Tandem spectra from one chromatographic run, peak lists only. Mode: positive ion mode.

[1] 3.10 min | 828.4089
169.086 : 0.12
213.082 : 0.08
214.064 : 0.10
220.041 : 0.10
225.118 : 0.12
242.150 : 0.16
244.108 : 0.09
245.897 : 0.12
259.087 : 0.08
276.116 : 0.08
277.118 : 0.09
303.041 : 0.10
341.146 : 0.18
341.220 : 0.20
341.286 : 0.16
343.154 : 0.09
345.895 : 0.11
353.187 : 0.08
410.441 : 0.08
438.274 : 0.08
464.086 : 0.08
488.198 : 1.00
488.279 : 0.09
489.207 : 0.44
547.008 : 0.09
552.755 : 0.10
584.405 : 0.10
587.270 : 0.22
588.273 : 0.14
617.730 : 0.09
675.227 : 0.11
681.351 : 0.14
710.584 : 0.09
712.122 : 0.08
810.452 : 0.10
828.404 : 0.56

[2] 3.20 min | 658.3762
86.098 : 0.23
109.085 : 0.19
141.087 : 0.18
145.048 : 0.18
155.050 : 0.17
173.127 : 0.31
199.076 : 0.18
203.064 : 0.21
203.099 : 0.19
217.111 : 0.33
218.122 : 0.26
227.112 : 0.24
229.148 : 0.17
230.133 : 0.17
231.097 : 0.55
232.101 : 0.32
242.149 : 0.21
268.141 : 0.19
270.699 : 0.21
281.160 : 0.16
284.130 : 0.17
298.140 : 0.57
300.157 : 0.19
301.144 : 0.18
301.186 : 0.26
316.149 : 1.00
317.156 : 0.23
329.181 : 0.65
329.239 : 0.17
401.144 : 0.18
412.215 : 0.16
424.260 : 0.22
426.252 : 0.16
426.823 : 0.19
428.302 : 0.19
599.294 : 0.16

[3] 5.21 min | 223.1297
52.897 : 0.06
64.992 : 0.09
84.954 : 0.08
91.048 : 0.11
96.071 : 0.09
98.866 : 0.09
102.032 : 0.10
121.037 : 0.07
122.045 : 0.09
122.069 : 0.10
123.943 : 0.08
125.036 : 0.14
126.043 : 0.09
126.966 : 0.13
128.046 : 0.11
129.047 : 0.13
130.040 : 0.05
130.946 : 0.11
131.040 : 0.08
144.006 : 0.07
144.035 : 0.09
149.028 : 0.08
151.039 : 0.07
152.049 : 0.14
153.047 : 0.13
154.039 : 0.09
170.068 : 0.12
171.055 : 0.11
178.833 : 0.06
179.059 : 1.00
179.113 : 0.07
180.063 : 0.09
183.069 : 0.07
195.011 : 0.06
197.084 : 0.10
207.063 : 0.08

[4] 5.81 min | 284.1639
92.054 : 0.13
116.046 : 0.20
118.062 : 0.23
128.062 : 0.16
131.085 : 0.16
132.038 : 0.12
154.066 : 0.28
158.059 : 0.64
159.066 : 0.69
162.052 : 0.32
163.056 : 0.12
167.068 : 0.14
168.080 : 0.14
171.070 : 0.27
172.073 : 0.45
172.947 : 0.13
174.049 : 0.19
175.062 : 0.19
176.069 : 0.35
177.080 : 0.18
183.064 : 0.34
183.178 : 0.17
184.075 : 0.88
188.073 : 0.12
196.073 : 1.00
197.076 : 0.18
198.051 : 0.15
198.088 : 0.46
200.065 : 0.20
202.084 : 0.14
210.091 : 0.81
211.091 : 0.23
212.104 : 0.24
213.129 : 0.12
222.088 : 0.20
224.107 : 0.32

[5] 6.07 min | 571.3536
116.945 : 0.07
140.943 : 0.08
164.927 : 0.08
174.055 : 0.12
174.842 : 0.09
186.056 : 0.12
194.076 : 0.10
198.051 : 0.09
212.103 : 0.08
246.880 : 0.07
257.256 : 0.10
260.088 : 0.08
286.181 : 1.00
286.245 : 0.09
287.183 : 0.58
288.189 : 0.08
289.991 : 0.07
293.178 : 0.07
305.173 : 0.08
316.850 : 0.09
321.252 : 0.09
340.871 : 0.08
341.103 : 0.07
350.930 : 0.07
358.075 : 0.08
360.245 : 0.08
362.172 : 0.11
385.958 : 0.11
396.123 : 0.11
400.905 : 0.07
401.769 : 0.11
423.168 : 0.10
475.074 : 0.08
491.223 : 0.11
509.999 : 0.08
552.321 : 0.08

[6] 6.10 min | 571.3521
101.018 : 0.08
167.997 : 0.06
172.033 : 0.10
225.799 : 0.06
234.140 : 0.08
244.254 : 0.07
268.122 : 0.10
285.755 : 0.06
286.181 : 1.00
286.242 : 0.08
287.185 : 0.23
294.879 : 0.07
297.071 : 0.07
319.228 : 0.07
329.128 : 0.08
330.051 : 0.10
332.939 : 0.08
334.047 : 0.07
337.200 : 0.08
343.158 : 0.08
343.383 : 0.07
343.408 : 0.09
362.104 : 0.11
391.890 : 0.07
395.313 : 0.07
400.873 : 0.12
408.651 : 0.09
412.183 : 0.08
414.944 : 0.09
415.025 : 0.07
422.203 : 0.07
423.139 : 0.07
424.764 : 0.06
456.202 : 0.09
463.106 : 0.10
533.095 : 0.08

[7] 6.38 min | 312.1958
83.043 : 0.09
86.098 : 0.11
97.062 : 0.10
114.978 : 0.10
129.069 : 0.10
130.063 : 0.12
140.003 : 0.09
145.051 : 0.15
154.066 : 0.10
156.081 : 0.29
158.058 : 0.98
159.067 : 0.23
160.075 : 0.14
172.073 : 0.11
173.078 : 0.14
173.101 : 0.09
175.067 : 0.10
176.073 : 0.17
177.077 : 0.10
183.067 : 0.18
184.076 : 1.00
185.076 : 0.17
186.054 : 0.87
196.072 : 0.23
196.106 : 0.12
197.078 : 0.09
198.095 : 0.13
202.080 : 0.13
208.072 : 0.09
211.149 : 0.10
212.103 : 0.09
214.111 : 0.09
222.087 : 0.09
268.213 : 0.10
268.266 : 0.25
269.266 : 0.15

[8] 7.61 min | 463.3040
109.104 : 0.13
112.047 : 0.13
142.062 : 0.10
172.954 : 0.08
177.115 : 0.10
179.182 : 0.08
183.044 : 0.10
188.089 : 0.10
189.047 : 0.08
204.046 : 0.14
205.192 : 0.08
235.169 : 0.10
239.139 : 0.09
242.195 : 0.08
243.096 : 0.11
253.067 : 0.12
256.864 : 0.09
270.245 : 0.08
285.939 : 0.10
294.309 : 0.10
295.124 : 0.09
298.268 : 0.10
317.179 : 0.08
328.201 : 0.08
330.149 : 0.08
341.223 : 0.08
353.131 : 0.11
363.209 : 0.08
367.304 : 0.10
369.249 : 0.11
398.842 : 0.09
422.121 : 0.08
434.280 : 0.08
447.220 : 0.09
461.268 : 0.08
463.298 : 1.00

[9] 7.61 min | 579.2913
110.053 : 0.11
145.173 : 0.11
152.052 : 0.14
155.114 : 0.13
159.088 : 0.13
161.108 : 0.12
164.934 : 0.20
168.069 : 0.13
191.180 : 0.13
246.920 : 0.12
256.080 : 0.13
276.162 : 0.13
293.219 : 0.13
293.981 : 0.11
297.240 : 0.11
299.113 : 0.13
301.143 : 1.00
302.142 : 0.30
304.212 : 0.11
306.231 : 0.11
306.908 : 0.11
307.187 : 0.12
307.224 : 0.11
309.274 : 0.11
323.161 : 0.11
341.176 : 0.12
351.690 : 0.13
387.197 : 0.11
405.227 : 0.18
405.351 : 0.11
437.126 : 0.12
493.578 : 0.13
514.773 : 0.15
534.270 : 0.12
576.422 : 0.11
577.410 : 0.14

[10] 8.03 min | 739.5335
142.949 : 0.13
148.979 : 0.14
177.856 : 0.11
233.113 : 0.12
288.253 : 0.12
300.103 : 0.11
302.232 : 0.11
314.868 : 0.12
329.322 : 0.12
338.139 : 0.14
366.310 : 0.12
367.323 : 0.11
370.280 : 0.13
372.354 : 0.14
378.257 : 0.11
381.260 : 1.00
382.268 : 0.41
383.257 : 0.10
386.151 : 0.15
393.314 : 0.14
405.375 : 0.11
413.257 : 0.11
415.247 : 0.12
426.219 : 0.10
427.233 : 0.13
427.299 : 0.10
451.256 : 0.13
463.029 : 0.13
469.325 : 0.13
479.530 : 0.12
525.312 : 0.11
552.507 : 0.11
577.004 : 0.11
588.057 : 0.11
675.123 : 0.13
683.334 : 0.13

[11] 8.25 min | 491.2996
140.979 : 0.12
155.027 : 0.11
164.927 : 0.10
165.012 : 0.13
165.110 : 0.12
168.100 : 0.10
169.982 : 0.10
174.096 : 0.11
195.050 : 0.12
203.053 : 0.11
226.253 : 0.11
234.998 : 0.10
247.207 : 0.12
253.102 : 0.16
259.162 : 0.11
267.195 : 0.10
278.115 : 0.13
284.231 : 0.12
289.896 : 0.11
315.199 : 0.12
321.356 : 0.13
334.079 : 0.10
339.050 : 0.13
357.199 : 0.14
365.143 : 0.10
380.313 : 0.10
389.249 : 0.11
406.224 : 0.11
413.323 : 0.39
414.335 : 0.27
431.323 : 0.11
433.232 : 0.13
453.167 : 0.10
488.139 : 0.11
488.372 : 0.12
491.298 : 1.00

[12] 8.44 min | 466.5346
99.058 : 0.12
101.071 : 0.12
106.057 : 0.14
113.097 : 0.10
123.112 : 0.10
137.130 : 0.10
140.027 : 0.10
165.014 : 0.11
178.164 : 0.08
181.052 : 0.08
182.048 : 0.10
184.071 : 0.08
187.000 : 0.11
188.117 : 0.13
190.101 : 0.09
198.082 : 0.11
201.019 : 0.11
211.117 : 0.09
212.089 : 0.09
215.017 : 0.10
242.167 : 0.11
247.067 : 0.09
285.224 : 0.10
294.319 : 0.09
313.117 : 0.11
318.327 : 0.10
328.068 : 0.08
337.266 : 0.09
339.288 : 0.08
371.166 : 0.08
385.302 : 0.09
386.103 : 0.10
419.322 : 0.12
449.228 : 0.12
463.295 : 0.09
466.533 : 1.00

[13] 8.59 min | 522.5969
59.054 : 0.09
109.100 : 0.06
135.077 : 0.07
158.094 : 0.07
165.109 : 0.07
184.076 : 0.08
184.103 : 0.07
184.886 : 0.06
190.063 : 0.07
195.116 : 0.08
207.067 : 0.10
221.098 : 0.07
229.085 : 0.07
232.073 : 0.06
236.039 : 0.09
240.096 : 0.08
252.167 : 0.08
259.246 : 0.08
293.181 : 0.09
296.290 : 0.07
308.328 : 0.12
312.910 : 0.08
320.935 : 0.07
336.223 : 0.07
349.196 : 0.08
352.358 : 0.12
363.254 : 0.07
377.052 : 0.07
379.290 : 0.07
381.322 : 0.06
383.344 : 0.08
402.016 : 0.06
408.322 : 0.07
458.370 : 0.07
482.272 : 0.08
522.598 : 1.00

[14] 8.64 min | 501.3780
113.097 : 0.07
116.057 : 0.08
126.095 : 0.10
128.092 : 0.06
136.085 : 0.08
142.095 : 0.08
164.920 : 0.08
165.114 : 0.07
197.062 : 0.11
202.991 : 0.08
209.092 : 0.09
223.113 : 0.07
224.154 : 0.09
233.068 : 0.11
240.833 : 0.07
241.052 : 0.08
249.137 : 0.06
253.176 : 0.09
255.236 : 0.08
273.122 : 0.07
291.120 : 0.07
307.261 : 0.08
313.251 : 0.07
362.274 : 0.07
364.275 : 0.07
365.296 : 0.09
383.258 : 0.10
386.178 : 0.07
386.780 : 0.10
390.279 : 0.06
400.019 : 0.07
455.346 : 0.09
457.323 : 0.08
479.836 : 0.07
499.332 : 0.08
501.377 : 1.00

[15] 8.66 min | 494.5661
89.058 : 0.09
101.070 : 0.09
117.085 : 0.07
127.115 : 0.09
130.994 : 0.06
133.082 : 0.06
140.074 : 0.09
142.978 : 0.09
158.976 : 0.08
164.929 : 0.07
169.025 : 0.07
175.145 : 0.08
179.030 : 0.06
184.074 : 0.09
187.118 : 0.06
194.110 : 0.09
197.082 : 0.06
217.103 : 0.06
238.010 : 0.06
242.279 : 0.12
254.287 : 0.07
255.083 : 0.06
257.145 : 0.06
264.276 : 0.06
267.108 : 0.07
302.890 : 0.07
330.247 : 0.06
331.266 : 0.08
355.223 : 0.07
361.265 : 0.06
375.206 : 0.07
379.248 : 0.06
387.151 : 0.08
456.895 : 0.07
478.548 : 0.07
494.565 : 1.00

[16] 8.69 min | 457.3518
97.060 : 0.12
101.070 : 0.10
135.121 : 0.16
140.081 : 0.14
146.058 : 0.09
151.103 : 0.10
163.145 : 0.09
168.077 : 0.11
173.132 : 0.09
176.116 : 0.10
181.928 : 0.10
183.088 : 0.14
189.934 : 0.10
193.139 : 0.08
200.864 : 0.10
204.242 : 0.08
219.143 : 0.11
230.245 : 0.09
235.050 : 0.11
244.142 : 0.12
254.144 : 0.11
255.289 : 0.08
259.156 : 0.09
317.197 : 0.09
319.289 : 0.12
322.312 : 0.10
331.150 : 0.11
337.212 : 0.09
343.236 : 0.13
354.152 : 0.09
375.317 : 0.11
415.318 : 0.12
420.363 : 0.08
454.505 : 0.19
455.146 : 0.09
457.353 : 1.00

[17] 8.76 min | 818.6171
89.059 : 0.12
97.109 : 0.08
133.083 : 0.08
161.118 : 0.07
177.113 : 0.08
178.122 : 0.07
184.072 : 1.00
186.074 : 0.09
211.244 : 0.08
217.114 : 0.09
222.140 : 0.09
235.187 : 0.07
239.084 : 0.07
265.170 : 0.08
277.207 : 0.07
280.813 : 0.07
284.017 : 0.08
287.963 : 0.07
363.285 : 0.07
380.284 : 0.07
408.286 : 0.10
417.060 : 0.07
433.332 : 0.07
441.271 : 0.07
443.198 : 0.08
446.704 : 0.07
494.572 : 0.07
568.982 : 0.07
575.187 : 0.07
634.593 : 0.08
661.046 : 0.07
680.283 : 0.07
748.128 : 0.09
777.670 : 0.07
797.686 : 0.07
801.570 : 0.10

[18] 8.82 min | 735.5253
88.103 : 0.13
109.098 : 0.12
123.117 : 0.12
155.013 : 0.13
181.175 : 0.11
184.073 : 0.86
185.122 : 0.14
204.086 : 0.11
234.919 : 0.11
249.159 : 0.11
269.077 : 0.12
284.161 : 0.14
293.199 : 0.13
310.200 : 0.11
313.269 : 0.12
325.313 : 0.12
329.168 : 0.12
333.263 : 0.13
343.236 : 0.11
355.286 : 0.12
357.275 : 0.13
358.328 : 0.13
363.307 : 0.13
364.244 : 0.11
420.229 : 0.11
428.188 : 0.12
435.296 : 0.13
441.284 : 0.13
450.350 : 0.12
567.471 : 0.12
591.486 : 0.12
591.532 : 0.19
593.536 : 0.20
621.556 : 0.13
733.484 : 0.12
735.524 : 1.00

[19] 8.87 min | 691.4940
125.001 : 0.07
172.093 : 0.06
183.793 : 0.06
184.073 : 0.36
207.115 : 0.09
221.879 : 0.08
225.880 : 0.06
227.103 : 0.06
260.123 : 0.08
267.211 : 0.07
291.194 : 0.06
321.245 : 0.07
347.254 : 0.07
350.262 : 0.10
351.288 : 0.09
359.189 : 0.07
363.277 : 0.08
376.068 : 0.06
379.275 : 0.08
381.209 : 0.07
383.217 : 0.06
383.255 : 0.09
386.767 : 0.07
391.378 : 0.08
393.280 : 0.07
397.232 : 0.06
424.317 : 0.07
438.499 : 0.07
465.296 : 0.08
573.543 : 0.07
589.384 : 0.07
594.215 : 0.07
594.268 : 0.07
688.749 : 0.07
689.478 : 0.10
691.494 : 1.00

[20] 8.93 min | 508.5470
102.088 : 0.12
121.096 : 0.10
133.082 : 0.12
135.112 : 0.11
152.069 : 0.15
163.021 : 0.14
165.109 : 0.12
166.999 : 0.13
168.916 : 0.13
173.093 : 0.13
175.105 : 0.12
184.076 : 0.11
184.878 : 0.11
209.077 : 0.11
209.152 : 0.11
221.078 : 0.12
239.124 : 0.11
252.038 : 0.11
256.262 : 0.13
270.984 : 0.11
286.317 : 0.12
302.149 : 0.12
306.018 : 0.12
328.032 : 0.11
331.237 : 0.11
360.226 : 0.11
371.171 : 0.11
381.236 : 0.12
387.249 : 0.12
461.317 : 0.11
465.531 : 0.11
469.390 : 0.16
488.069 : 0.13
505.344 : 0.11
506.356 : 0.12
508.548 : 1.00

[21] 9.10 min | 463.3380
93.067 : 0.81
97.099 : 0.73
109.100 : 0.81
113.092 : 0.79
121.098 : 0.83
138.098 : 0.83
144.866 : 0.71
145.094 : 0.76
148.085 : 0.96
150.073 : 0.76
151.095 : 0.88
184.208 : 0.77
223.081 : 0.72
243.180 : 0.72
244.822 : 0.79
264.240 : 0.68
271.325 : 0.68
279.266 : 0.80
291.261 : 0.68
307.266 : 0.77
360.196 : 0.77
361.306 : 0.80
381.322 : 0.71
383.253 : 0.71
385.346 : 0.72
399.318 : 0.73
415.949 : 0.73
417.331 : 0.72
418.346 : 0.71
421.325 : 0.89
429.373 : 0.77
441.367 : 0.77
461.280 : 0.69
461.312 : 1.00
461.356 : 0.81
463.343 : 0.83

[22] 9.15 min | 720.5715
54.035 : 0.06
104.100 : 0.06
107.967 : 0.06
125.003 : 0.06
127.150 : 0.07
132.102 : 0.08
137.090 : 0.06
184.073 : 1.00
185.076 : 0.08
267.270 : 0.07
309.218 : 0.06
336.157 : 0.06
337.229 : 0.06
344.787 : 0.06
360.328 : 0.06
363.253 : 0.15
366.196 : 0.08
375.286 : 0.08
377.267 : 0.12
377.294 : 0.08
379.307 : 0.08
391.285 : 0.09
405.297 : 0.06
419.312 : 0.06
421.289 : 0.07
423.315 : 0.07
425.315 : 0.08
451.147 : 0.06
465.243 : 0.07
466.534 : 0.08
551.491 : 0.07
577.518 : 0.13
578.521 : 0.11
579.522 : 0.08
606.875 : 0.06
649.582 : 0.06

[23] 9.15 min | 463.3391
86.096 : 0.81
97.062 : 0.82
102.947 : 0.74
123.077 : 0.58
123.123 : 0.66
135.080 : 0.91
137.074 : 0.82
149.149 : 0.75
175.113 : 0.62
191.103 : 0.87
194.110 : 0.66
197.126 : 0.78
203.133 : 0.71
214.256 : 0.77
230.100 : 0.91
237.145 : 0.62
242.279 : 0.79
243.233 : 0.74
256.103 : 0.65
293.213 : 0.62
303.114 : 0.69
306.278 : 0.82
322.340 : 0.64
327.014 : 0.79
330.171 : 0.86
343.187 : 0.73
349.268 : 0.91
359.201 : 0.71
373.310 : 0.79
405.317 : 0.69
417.218 : 0.92
427.139 : 0.75
443.311 : 0.64
460.321 : 0.79
460.449 : 0.83
461.365 : 1.00

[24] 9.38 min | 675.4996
158.958 : 0.11
184.076 : 0.14
225.071 : 0.12
231.125 : 0.15
241.135 : 0.14
294.026 : 0.10
305.235 : 0.12
317.009 : 0.14
319.182 : 0.11
319.298 : 0.13
321.202 : 0.13
321.243 : 0.12
325.312 : 0.12
335.250 : 0.12
336.230 : 0.11
338.228 : 0.12
347.250 : 0.11
347.293 : 0.17
349.149 : 0.11
361.274 : 0.11
363.281 : 0.13
365.230 : 0.15
375.247 : 0.11
375.289 : 0.10
377.304 : 0.18
387.279 : 0.12
391.308 : 0.14
407.865 : 0.18
420.893 : 0.15
468.825 : 0.13
472.258 : 0.13
477.386 : 0.11
506.038 : 0.15
583.266 : 0.12
673.466 : 0.12
675.500 : 1.00

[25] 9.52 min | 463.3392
97.023 : 0.60
109.058 : 0.55
109.099 : 0.62
117.068 : 0.58
133.103 : 0.47
135.078 : 0.67
137.133 : 0.74
139.945 : 0.63
140.067 : 0.49
151.142 : 0.62
166.055 : 0.50
167.105 : 0.95
173.130 : 0.65
184.074 : 0.52
191.070 : 0.49
191.095 : 0.48
191.147 : 0.42
195.125 : 0.71
221.116 : 0.53
221.170 : 0.56
231.057 : 0.57
237.112 : 0.59
253.255 : 0.59
281.173 : 0.44
283.157 : 0.50
285.251 : 0.50
325.266 : 0.51
336.263 : 0.58
337.157 : 0.50
360.291 : 0.42
371.300 : 0.59
405.395 : 0.45
422.330 : 0.59
448.281 : 0.42
461.322 : 1.00
461.358 : 0.69

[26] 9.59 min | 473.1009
110.069 : 0.13
112.116 : 0.12
116.051 : 0.61
117.055 : 0.11
123.039 : 0.21
128.141 : 0.18
129.058 : 0.17
137.127 : 0.12
143.979 : 0.15
149.125 : 0.11
158.993 : 0.15
166.096 : 0.15
172.113 : 1.00
202.035 : 0.14
227.217 : 0.12
233.137 : 0.18
265.278 : 0.13
285.214 : 0.13
287.035 : 0.14
288.038 : 0.13
293.123 : 0.15
298.992 : 0.11
305.246 : 0.13
307.218 : 0.11
315.227 : 0.12
319.264 : 0.13
373.290 : 0.14
389.391 : 0.12
427.402 : 0.12
428.245 : 0.12
429.351 : 0.16
433.100 : 0.15
470.369 : 0.15
471.112 : 0.24
471.334 : 0.12
473.102 : 0.14

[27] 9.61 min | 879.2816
116.050 : 0.06
172.116 : 0.04
201.107 : 0.03
228.198 : 0.03
242.180 : 0.03
284.000 : 0.03
303.190 : 0.03
335.112 : 0.03
336.249 : 0.03
359.126 : 0.03
363.224 : 0.03
388.341 : 0.03
395.305 : 0.02
418.235 : 0.03
418.308 : 0.03
452.402 : 0.03
463.320 : 0.03
467.433 : 0.04
471.105 : 1.00
472.113 : 0.18
473.105 : 0.47
474.109 : 0.17
474.200 : 0.03
475.103 : 0.06
475.187 : 0.03
477.361 : 0.02
485.390 : 0.04
489.423 : 0.03
492.453 : 0.02
496.241 : 0.03
496.378 : 0.02
522.608 : 0.03
603.547 : 0.02
607.733 : 0.04
706.564 : 0.02
866.490 : 0.03

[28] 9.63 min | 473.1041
73.967 : 0.15
95.084 : 0.17
97.078 : 0.17
100.008 : 0.13
111.077 : 0.13
116.052 : 0.46
118.047 : 0.13
141.066 : 0.11
172.115 : 1.00
173.120 : 0.23
174.120 : 0.12
175.121 : 0.14
176.983 : 0.13
215.052 : 0.15
219.182 : 0.11
233.219 : 0.11
247.171 : 0.12
247.202 : 0.10
280.125 : 0.10
288.043 : 0.18
289.044 : 0.14
301.007 : 0.12
307.223 : 0.10
315.175 : 0.11
319.257 : 0.12
323.108 : 0.10
337.245 : 0.11
357.245 : 0.10
357.271 : 0.11
365.323 : 0.12
387.257 : 0.16
430.368 : 0.10
471.108 : 0.12
471.341 : 0.12
471.369 : 0.14
473.108 : 0.22

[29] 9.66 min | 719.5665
97.095 : 0.04
109.100 : 0.08
121.100 : 0.04
124.085 : 0.03
125.001 : 0.03
145.955 : 0.03
163.072 : 0.03
184.072 : 1.00
185.076 : 0.10
239.240 : 0.06
241.247 : 0.04
245.137 : 0.04
247.240 : 0.03
264.266 : 0.04
266.277 : 0.03
276.156 : 0.03
284.101 : 0.05
308.298 : 0.03
312.172 : 0.03
336.168 : 0.04
359.295 : 0.05
363.216 : 0.04
375.672 : 0.04
391.304 : 0.03
407.319 : 0.04
461.265 : 0.03
575.500 : 0.13
576.508 : 0.07
577.518 : 0.33
578.517 : 0.14
579.532 : 0.05
580.542 : 0.05
665.492 : 0.03
699.591 : 0.05
717.416 : 0.04
719.562 : 0.05

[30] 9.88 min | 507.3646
93.069 : 0.39
102.036 : 0.38
109.100 : 0.59
130.063 : 0.32
133.082 : 0.31
151.073 : 0.33
151.110 : 0.30
179.147 : 0.33
180.907 : 0.31
186.191 : 0.33
195.107 : 0.39
211.056 : 0.30
254.274 : 0.30
258.277 : 0.48
269.024 : 0.40
282.314 : 0.43
283.136 : 0.34
286.303 : 0.35
287.319 : 0.32
297.211 : 0.33
299.323 : 0.34
300.896 : 0.35
303.273 : 0.31
326.310 : 0.33
357.139 : 0.44
359.319 : 0.32
389.195 : 0.30
414.353 : 0.31
442.111 : 0.33
446.023 : 0.30
459.332 : 0.31
463.234 : 0.37
474.418 : 0.36
505.334 : 0.56
505.388 : 0.63
507.364 : 1.00

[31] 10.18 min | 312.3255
83.043 : 0.15
85.064 : 0.11
102.090 : 0.11
104.043 : 0.11
105.031 : 0.14
105.066 : 0.12
107.084 : 0.13
116.982 : 0.13
119.083 : 0.14
123.090 : 0.16
125.090 : 0.14
131.096 : 0.13
134.969 : 0.16
146.052 : 0.12
148.097 : 0.14
153.061 : 0.14
175.065 : 0.11
176.071 : 0.11
176.140 : 0.11
179.115 : 0.13
184.074 : 0.11
186.053 : 0.20
188.071 : 0.19
197.090 : 0.10
201.084 : 0.14
202.798 : 0.14
207.074 : 0.18
214.087 : 0.11
225.118 : 0.14
228.234 : 0.10
242.127 : 0.13
243.198 : 0.12
252.091 : 0.11
255.149 : 0.12
268.154 : 0.14
312.324 : 1.00

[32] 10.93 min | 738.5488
124.089 : 0.12
126.041 : 0.11
133.089 : 0.14
164.984 : 0.18
165.114 : 0.11
173.148 : 0.10
184.076 : 0.09
201.157 : 0.10
209.126 : 0.10
223.101 : 0.11
226.209 : 0.13
234.119 : 0.14
235.102 : 0.14
238.184 : 0.12
249.165 : 0.10
260.165 : 0.23
261.164 : 0.10
275.153 : 0.12
295.152 : 0.12
317.317 : 0.11
347.247 : 0.10
367.293 : 0.12
377.168 : 0.11
393.261 : 0.10
417.272 : 0.10
427.370 : 0.11
440.228 : 0.10
476.974 : 0.10
484.331 : 0.11
517.352 : 0.14
579.533 : 0.10
605.271 : 0.10
679.532 : 0.10
735.509 : 0.20
736.414 : 0.10
738.548 : 1.00

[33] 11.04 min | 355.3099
50.021 : 0.08
102.088 : 0.08
106.061 : 0.08
108.068 : 0.07
109.100 : 0.07
111.113 : 0.09
114.089 : 0.07
120.042 : 0.07
121.107 : 0.09
130.068 : 0.08
138.091 : 0.08
139.893 : 0.07
143.063 : 0.07
145.071 : 0.07
158.084 : 0.11
159.089 : 0.16
163.092 : 0.07
170.099 : 0.06
171.092 : 0.08
190.011 : 0.08
201.093 : 0.07
212.109 : 0.08
213.144 : 0.08
217.094 : 0.08
226.134 : 0.07
255.175 : 0.06
266.248 : 0.07
284.294 : 0.09
287.256 : 0.09
293.280 : 0.06
294.125 : 0.06
295.261 : 0.06
298.316 : 0.06
319.225 : 0.06
340.299 : 0.15
355.308 : 1.00

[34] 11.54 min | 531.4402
95.061 : 0.39
121.065 : 0.32
121.103 : 0.33
123.077 : 0.34
123.117 : 0.35
132.100 : 0.39
139.076 : 0.39
143.978 : 0.37
183.064 : 0.38
191.095 : 0.35
210.084 : 0.38
251.061 : 0.37
257.132 : 0.35
263.275 : 0.31
267.130 : 0.37
274.013 : 0.41
291.229 : 0.46
319.200 : 0.32
331.136 : 0.35
335.800 : 0.38
360.226 : 0.36
363.334 : 0.34
392.347 : 0.32
413.257 : 0.33
418.405 : 0.31
475.430 : 0.35
476.354 : 0.31
483.430 : 0.37
489.366 : 0.37
510.507 : 0.35
522.601 : 1.00
523.607 : 0.64
527.388 : 0.33
527.511 : 0.41
528.538 : 0.47
531.434 : 0.73

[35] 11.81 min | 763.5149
90.970 : 0.10
98.077 : 0.13
101.068 : 1.00
102.000 : 0.16
102.126 : 0.10
184.072 : 0.20
224.957 : 0.10
257.106 : 0.09
315.302 : 0.10
330.199 : 0.09
335.206 : 0.09
371.081 : 0.10
377.241 : 0.14
392.933 : 0.10
401.179 : 0.10
402.231 : 0.11
408.161 : 0.13
408.273 : 0.11
416.025 : 0.10
425.169 : 0.10
429.278 : 0.10
447.174 : 0.10
463.358 : 0.11
484.072 : 0.09
484.172 : 0.11
505.104 : 0.09
510.295 : 0.09
540.334 : 0.14
577.518 : 0.10
589.509 : 0.10
593.391 : 0.10
697.357 : 0.09
761.304 : 0.13
761.567 : 0.09
761.605 : 0.09
761.649 : 0.09

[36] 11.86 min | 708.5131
80.944 : 0.06
120.967 : 0.07
131.069 : 0.07
133.082 : 0.06
177.089 : 0.06
184.073 : 0.07
185.075 : 0.08
211.132 : 0.06
217.012 : 0.05
239.229 : 0.06
247.205 : 0.06
247.235 : 0.05
260.169 : 0.11
345.239 : 0.06
436.434 : 0.05
439.210 : 0.13
455.166 : 0.07
495.265 : 0.80
496.274 : 0.12
497.288 : 0.10
551.328 : 1.00
552.330 : 0.34
552.394 : 0.06
553.338 : 0.13
591.501 : 0.10
607.392 : 0.98
608.278 : 0.08
608.392 : 0.46
609.404 : 0.16
662.398 : 0.06
663.453 : 0.74
663.616 : 0.07
664.458 : 0.49
665.460 : 0.25
705.471 : 0.16
706.485 : 0.09

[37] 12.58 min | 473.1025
104.048 : 0.17
116.049 : 0.24
128.145 : 0.15
153.081 : 0.13
172.080 : 0.15
172.115 : 0.33
172.140 : 0.12
174.992 : 0.15
175.144 : 0.16
199.006 : 0.19
208.072 : 0.13
239.093 : 0.14
242.951 : 0.13
244.117 : 0.13
245.112 : 0.13
269.044 : 0.16
279.918 : 0.14
286.034 : 0.13
287.842 : 0.13
291.116 : 0.14
304.310 : 0.15
307.229 : 0.12
319.154 : 0.21
335.218 : 0.14
340.835 : 0.17
357.188 : 0.13
365.330 : 0.13
401.276 : 0.13
402.335 : 0.14
406.084 : 0.13
413.363 : 0.15
429.295 : 0.16
471.104 : 0.35
471.337 : 0.22
471.415 : 0.25
473.104 : 1.00

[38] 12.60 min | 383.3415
80.950 : 0.13
81.066 : 0.15
87.039 : 0.12
91.051 : 0.14
101.068 : 0.12
109.058 : 0.12
109.096 : 0.11
111.035 : 0.16
119.083 : 0.11
135.098 : 0.16
157.081 : 0.09
158.094 : 0.10
158.963 : 0.15
170.156 : 0.10
171.095 : 0.18
172.114 : 0.14
173.098 : 0.14
174.073 : 0.18
184.111 : 0.10
195.025 : 0.11
202.083 : 0.14
239.106 : 0.10
255.175 : 0.10
261.176 : 0.14
291.190 : 0.10
293.148 : 0.10
309.131 : 0.17
312.256 : 0.13
327.165 : 0.10
341.213 : 0.11
355.138 : 0.10
365.000 : 0.12
379.275 : 0.10
381.283 : 0.10
381.326 : 0.10
383.343 : 1.00

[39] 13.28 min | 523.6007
125.132 : 0.19
145.950 : 0.28
165.091 : 0.16
170.992 : 0.24
186.039 : 0.20
187.022 : 0.23
193.053 : 0.18
197.069 : 0.18
210.869 : 0.17
229.163 : 0.24
230.157 : 0.20
231.069 : 0.15
239.890 : 0.27
241.855 : 0.16
252.265 : 0.19
262.250 : 0.22
268.288 : 0.19
271.315 : 0.23
280.843 : 0.28
287.229 : 0.18
323.062 : 0.21
336.792 : 0.19
342.076 : 0.16
342.312 : 0.19
347.880 : 0.20
380.154 : 0.24
388.023 : 0.18
397.375 : 0.15
406.793 : 0.20
438.387 : 0.18
474.832 : 0.22
478.743 : 0.17
479.443 : 0.16
481.356 : 0.21
507.417 : 0.15
523.599 : 1.00

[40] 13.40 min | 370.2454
60.923 : 0.08
83.055 : 0.08
84.952 : 0.08
107.058 : 0.08
123.117 : 0.08
124.085 : 1.00
125.088 : 0.16
131.012 : 0.07
133.932 : 0.09
139.109 : 0.07
148.083 : 0.16
152.077 : 0.07
160.088 : 0.08
165.113 : 0.14
187.101 : 0.09
189.112 : 0.09
190.030 : 0.07
191.928 : 0.09
193.117 : 0.10
194.916 : 0.07
238.915 : 0.09
240.861 : 0.09
258.859 : 0.08
260.063 : 0.07
266.877 : 0.08
268.264 : 0.16
269.264 : 0.09
269.843 : 0.07
271.160 : 0.07
275.070 : 0.07
280.068 : 0.12
281.887 : 0.09
282.879 : 0.08
312.256 : 0.07
324.331 : 0.07
343.294 : 0.10

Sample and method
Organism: Pseudomonas aeruginosa
Mass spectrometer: maXis
Strain: PAO1
Treatment: bicarbonate
Project: Bicarbonate and Pseudomonas 3D
